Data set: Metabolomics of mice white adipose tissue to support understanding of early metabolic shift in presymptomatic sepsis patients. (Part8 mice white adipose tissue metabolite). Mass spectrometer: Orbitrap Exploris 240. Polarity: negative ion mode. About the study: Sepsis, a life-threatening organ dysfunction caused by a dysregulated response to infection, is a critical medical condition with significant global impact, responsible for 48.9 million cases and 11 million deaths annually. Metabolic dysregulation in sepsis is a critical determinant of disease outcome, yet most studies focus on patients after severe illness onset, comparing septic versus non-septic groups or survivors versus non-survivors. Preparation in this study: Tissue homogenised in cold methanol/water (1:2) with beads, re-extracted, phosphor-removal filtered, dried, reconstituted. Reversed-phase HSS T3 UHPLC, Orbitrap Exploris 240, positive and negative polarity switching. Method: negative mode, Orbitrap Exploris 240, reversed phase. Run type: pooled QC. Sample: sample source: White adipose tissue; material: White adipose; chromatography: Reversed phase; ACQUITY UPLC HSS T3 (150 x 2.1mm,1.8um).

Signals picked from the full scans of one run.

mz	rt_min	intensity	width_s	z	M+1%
271.874	10.01	3.5e4	24	-	-
181.907	10.01	3.4e4	7	-	-
594.838	10.01	3.3e4	17	-	-
294.880	10.02	5.3e4	39	-	-
463.890	10.02	4.0e4	18	-	-
407.188	10.03	1.3e5	7	-	-
219.950	10.03	9.0e4	5	-	-
588.331	10.03	8.5e4	3	-	-
384.935	10.03	5.1e4	22	-	-
104.929	10.03	4.9e4	14	-	-
224.909	10.03	4.2e4	7	-	-
204.897	10.03	4.1e4	18	-	-
293.179	10.03	3.3e4	18	-	-
564.331	10.04	1.6e5	5	1	24
146.884	10.04	4.3e4	36	-	-
302.874	10.04	4.2e4	52	-	-
424.178	10.04	3.8e4	6	-	-
154.974	10.04	3.3e4	7	-	-
390.098	10.05	7.0e4	3	-	-
553.118	10.05	6.0e4	4	-	-
341.076	10.05	5.8e4	3	-	-
475.175	10.05	5.5e4	7	-	-
370.040	10.05	5.1e4	3	-	-
485.131	10.05	4.2e4	9	-	-
202.929	10.05	3.4e4	3	-	-
394.817	10.05	3.3e4	7	-	-
333.865	10.05	3.2e4	9	-	-
278.890	10.06	4.6e4	132	-	-
408.191	10.06	3.4e4	4	-	-
147.942	10.06	3.3e4	8	-	-
219.951	10.07	1.1e5	6	-	-
218.952	10.07	4.1e4	64	-	-
248.922	10.09	4.4e4	60	-	-
306.908	10.09	3.8e4	38	-	-
544.818	10.10	5.0e4	89	-	-
187.889	10.10	4.2e4	84	-	-
793.691	10.10	4.0e4	5	-	-
89.941	10.10	3.6e4	14	-	-
417.849	10.10	3.5e4	11	-	-
344.864	10.10	3.3e4	6	-	-
511.827	10.11	5.1e4	11	-	-
358.841	10.11	5.1e4	176	-	-
223.951	10.11	3.8e4	20	-	-
530.791	10.11	3.5e4	5	-	-
206.855	10.12	3.4e4	9	-	-
294.954	10.13	4.6e4	43	-	-
426.829	10.13	4.5e4	82	-	-
598.854	10.13	3.8e4	37	-	-
156.895	10.13	3.6e4	13	-	-
274.960	10.14	4.2e4	18	-	-
224.909	10.14	4.0e4	25	-	-
263.866	10.14	3.7e4	9	-	-
138.899	10.14	3.4e4	5	-	-
748.723	10.15	3.9e4	20	-	-
119.033	10.15	3.8e4	36	-	-
404.954	10.15	3.2e4	19	-	-
630.764	10.15	3.2e4	7	-	-
102.933	10.16	7.9e4	3	-	-
241.914	10.16	4.0e4	11	-	-
617.767	10.16	3.9e4	47	-	-
464.164	10.16	3.8e4	41	-	-
766.696	10.16	3.2e4	10	-	-
181.907	10.17	4.6e4	4	-	-
262.858	10.17	3.3e4	4	-	-
83.931	10.19	6.1e4	8	-	-
256.868	10.19	3.7e4	19	-	-
321.872	10.19	3.3e4	7	-	-
223.902	10.21	1.4e5	22	-	-
175.962	10.21	7.1e4	28	-	-
744.784	10.21	3.4e4	5	-	-
186.113	10.21	3.3e4	7	-	-
474.781	10.22	4.4e4	29	-	-
328.891	10.23	3.3e4	15	-	-
217.872	10.23	3.2e4	9	-	-
219.951	10.24	1.2e5	13	-	-
462.878	10.25	7.4e4	14	-	-
102.933	10.25	7.0e4	7	-	-
173.876	10.25	4.0e4	19	-	-
624.707	10.25	4.0e4	31	-	-
538.801	10.25	3.6e4	53	-	-
178.949	10.26	3.9e4	3	-	-
206.855	10.26	3.9e4	6	-	-
333.864	10.26	3.7e4	16	-	-
407.187	10.27	4.0e4	5	-	-
660.824	10.27	3.8e4	25	-	-
214.926	10.27	3.3e4	7	-	-
306.859	10.27	3.2e4	7	-	-
178.960	10.28	4.2e4	6	-	-
308.864	10.28	3.9e4	28	-	-
237.873	10.29	4.7e4	8	-	-
299.259	10.29	3.3e4	7	-	-
325.833	10.30	7.1e4	18	-	-
305.870	10.30	3.8e4	63	-	-
669.749	10.31	4.9e4	152	-	-
355.849	10.31	3.5e4	9	-	-
182.902	10.33	4.0e4	64	-	-
176.949	10.33	4.0e4	13	-	-
159.887	10.33	3.9e4	45	-	-
188.888	10.33	3.7e4	24	-	-
276.896	10.34	4.3e4	25	-	-
538.826	10.34	3.2e4	9	-	-
288.936	10.35	3.8e4	7	-	-
477.778	10.35	3.2e4	28	-	-
174.926	10.36	5.5e4	23	-	-
241.914	10.36	5.1e4	3	-	-
127.942	10.36	4.7e4	10	-	-
218.868	10.36	3.9e4	9	-	-
306.924	10.36	3.4e4	6	-	-
159.008	10.36	3.4e4	24	-	-
426.103	10.36	3.3e4	6	-	-
187.098	10.36	3.2e4	17	-	-
488.779	10.37	4.0e4	14	-	-
673.742	10.37	3.8e4	30	-	-
348.839	10.37	3.6e4	7	-	-
114.949	10.37	3.4e4	19	-	-
349.903	10.38	6.0e4	52	-	-
132.923	10.38	3.9e4	32	-	-
608.736	10.38	3.8e4	8	-	-
237.959	10.38	3.3e4	5	-	-
284.878	10.38	3.2e4	5	-	-
102.934	10.39	8.6e4	11	-	-
193.997	10.39	3.2e4	5	-	-
517.779	10.40	3.8e4	23	-	-
327.906	10.40	3.3e4	13	-	-
146.884	10.41	4.4e4	3	-	-
790.695	10.41	4.3e4	15	-	-
321.872	10.41	4.0e4	14	-	-
380.922	10.41	4.0e4	54	-	-
450.842	10.41	3.7e4	7	-	-
306.908	10.41	3.4e4	5	-	-
324.908	10.42	3.2e4	18	-	-
186.934	10.44	4.5e4	86	-	-
434.153	10.44	3.4e4	3	-	-
236.920	10.44	3.3e4	49	-	-
756.740	10.45	3.6e4	4	-	-
407.879	10.46	4.0e4	24	-	-
214.880	10.46	3.7e4	30	-	-
147.942	10.46	3.5e4	18	-	-
860.677	10.47	3.4e4	7	-	-
657.749	10.48	4.9e4	101	-	-
191.946	10.48	3.2e4	18	-	-
219.951	10.49	1.1e5	11	-	-
257.920	10.49	5.3e4	120	-	-
556.720	10.49	3.7e4	34	-	-
538.826	10.49	3.4e4	9	-	-
394.818	10.49	3.3e4	18	-	-
165.894	10.49	3.3e4	10	-	-
518.831	10.50	4.4e4	12	-	-
230.905	10.50	4.0e4	13	-	-
130.984	10.50	4.0e4	8	-	-
101.981	10.50	3.9e4	20	-	-
318.891	10.50	3.5e4	13	-	-
241.914	10.51	6.1e4	6	-	-
162.934	10.51	4.4e4	23	-	-
83.931	10.51	3.9e4	14	-	-
284.878	10.51	3.8e4	16	-	-
251.915	10.51	3.8e4	18	-	-
530.792	10.52	3.4e4	4	-	-
136.906	10.53	4.6e4	92	-	-
306.908	10.53	3.4e4	12	-	-
579.811	10.53	3.2e4	11	-	-
147.935	10.53	3.2e4	12	-	-
219.950	10.55	1.0e5	7	-	-
539.825	10.55	3.8e4	18	-	-
778.711	10.55	3.7e4	29	-	-
454.135	10.55	3.4e4	13	-	-
325.907	10.55	3.3e4	18	-	-
488.808	10.56	3.4e4	11	-	-
598.854	10.57	3.9e4	30	-	-
327.831	10.58	5.1e4	176	-	-
216.870	10.58	3.5e4	20	-	-
246.908	10.58	3.4e4	5	-	-
118.993	10.59	4.6e4	53	-	-
233.890	10.59	4.3e4	43	-	-
398.887	10.59	3.2e4	9	-	-
469.284	10.60	1.9e5	5	1	32
102.934	10.60	7.9e4	12	-	-
134.047	10.60	3.8e4	48	-	-
221.953	10.60	3.3e4	5	-	-
193.997	10.60	3.2e4	13	-	-
266.896	10.61	4.6e4	46	-	-
464.803	10.61	4.5e4	32	-	-
766.694	10.61	3.7e4	5	-	-
463.890	10.61	3.4e4	8	-	-
608.736	10.61	3.2e4	13	-	-
690.750	10.62	4.7e4	46	-	-
256.921	10.62	3.5e4	12	-	-
372.901	10.62	3.4e4	6	-	-
321.872	10.63	3.5e4	38	-	-
219.951	10.64	1.0e5	5	-	-
480.811	10.64	4.3e4	137	-	-
175.962	10.64	4.2e4	14	-	-
308.864	10.65	5.9e4	18	-	-
672.780	10.65	5.2e4	101	-	-
426.103	10.68	4.3e4	6	-	-
576.862	10.68	3.7e4	36	-	-
271.874	10.68	3.5e4	15	-	-
223.901	10.69	1.5e5	26	-	-
165.894	10.69	5.2e4	7	-	-
126.874	10.69	5.1e4	67	-	-
